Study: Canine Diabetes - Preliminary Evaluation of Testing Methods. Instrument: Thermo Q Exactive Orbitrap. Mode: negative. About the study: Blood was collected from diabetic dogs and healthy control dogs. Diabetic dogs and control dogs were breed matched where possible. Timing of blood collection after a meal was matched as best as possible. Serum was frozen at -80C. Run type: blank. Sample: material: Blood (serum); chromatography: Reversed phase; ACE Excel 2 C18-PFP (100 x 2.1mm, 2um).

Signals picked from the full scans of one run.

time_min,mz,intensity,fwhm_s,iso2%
2.02,242.9064,3.0e4,1,-
2.02,88.9651,2.2e5,10,-
2.03,255.8220,6.5e4,26,-
2.04,308.9304,3.1e4,24,-
2.05,218.9599,4.7e4,2,-
2.05,419.9061,3.1e4,2,-
2.06,88.8992,8.7e4,3,-
2.06,88.9010,7.0e4,1,-
2.07,149.0091,3.1e4,4,-
2.08,189.9993,4.0e4,18,-
2.09,100.9879,1.4e5,13,-
2.09,103.0399,1.0e5,4,-
2.11,232.9027,3.0e5,305,-
2.13,89.0750,1.3e5,2,-
2.13,88.8993,1.2e5,3,-
2.13,136.9098,4.0e4,23,-
2.14,89.0111,1.7e5,2,-
2.14,88.9015,6.8e4,3,-
2.14,254.8844,4.4e4,16,-
2.14,252.9068,4.0e4,64,-
2.16,89.0767,5.9e4,3,-
2.16,208.9169,7.7e4,310,-
2.18,229.9159,3.3e4,7,-
2.21,78.9586,3.4e4,5,-
2.22,89.0763,6.1e4,2,-
2.23,152.0466,3.0e5,4,-
2.23,147.0299,1.7e5,3,-
2.24,89.0097,2.3e5,11,-
2.24,103.0400,7.4e4,7,-
2.25,88.9654,2.4e5,15,-
2.25,89.0749,9.7e4,2,-
2.26,222.0963,3.7e4,2,-
2.26,100.9879,1.3e5,6,-
2.26,233.0098,1.0e5,3,-
2.26,178.9914,3.7e4,3,-
2.26,143.0146,3.6e4,3,-
2.26,89.0098,2.2e5,4,-
2.26,189.0201,1.0e5,3,-
2.27,120.0293,8.1e4,4,-
2.27,258.9150,3.3e4,4,-
2.27,211.0021,3.3e4,2,-
2.27,92.0067,1.6e5,11,-
2.27,76.0389,5.1e4,3,-
2.29,222.9357,1.0e5,234,-
2.33,89.0751,1.7e5,2,-
2.33,88.8987,1.6e5,2,-
2.34,88.9013,1.0e5,3,-
2.34,89.0769,7.6e4,2,-
2.35,120.0019,3.2e4,12,-
2.36,340.9372,3.5e4,23,-
2.37,148.9439,7.2e4,186,-
2.38,89.0112,1.6e5,2,-
2.38,88.8990,9.1e4,1,-
2.38,308.9306,3.4e4,4,-
2.38,89.0750,8.9e4,2,-
2.39,88.9011,7.2e4,2,-
2.39,89.0768,5.2e4,2,-
2.42,114.9896,3.7e4,1,-
2.44,257.8191,6.6e4,35,-
2.44,92.9277,6.3e4,59,-
2.45,88.9655,2.2e5,5,-
2.46,88.8990,6.8e4,1,-
2.47,89.0754,9.3e4,2,-
2.50,118.9922,3.1e4,12,-
2.50,88.8992,8.5e4,2,-
2.52,100.9879,1.4e5,20,-
2.52,164.8360,9.5e4,8,-
2.53,162.8391,2.5e5,16,-
2.54,117.0193,4.8e4,7,-
2.55,282.0375,3.1e4,4,-
2.55,148.9546,1.1e5,245,-
2.56,89.0748,1.4e5,3,-
2.56,170.8333,3.9e4,7,-
2.56,89.0097,2.5e5,45,-
2.56,88.8992,1.1e5,3,-
2.56,224.9627,7.4e4,312,-
2.57,160.8420,2.6e5,17,-
2.59,238.9315,3.3e4,6,-
2.60,89.0766,7.7e4,1,-
2.60,231.9553,3.4e4,23,-
2.61,257.8190,5.7e4,19,-
2.61,92.0066,1.6e5,6,-
2.61,197.8079,6.6e4,35,-
2.63,92.0066,1.6e5,2,-
2.64,199.8050,4.0e4,6,-
2.66,100.9879,1.3e5,4,-
2.66,88.8985,7.7e4,3,-
2.66,260.8974,3.1e4,7,-
2.67,89.0754,1.4e5,1,-
2.68,170.9422,3.9e4,83,-
2.69,308.9153,3.7e4,25,-
2.70,244.9286,3.1e4,3,-
2.70,313.9460,3.1e4,18,-
2.72,89.0766,5.9e4,3,-
2.74,202.9413,2.5e5,307,-
2.82,424.9201,7.3e4,245,-
2.83,92.0067,1.6e5,12,-
2.85,114.9896,3.1e4,7,-
2.86,178.9577,9.8e4,281,-
2.86,88.8987,1.0e5,2,-
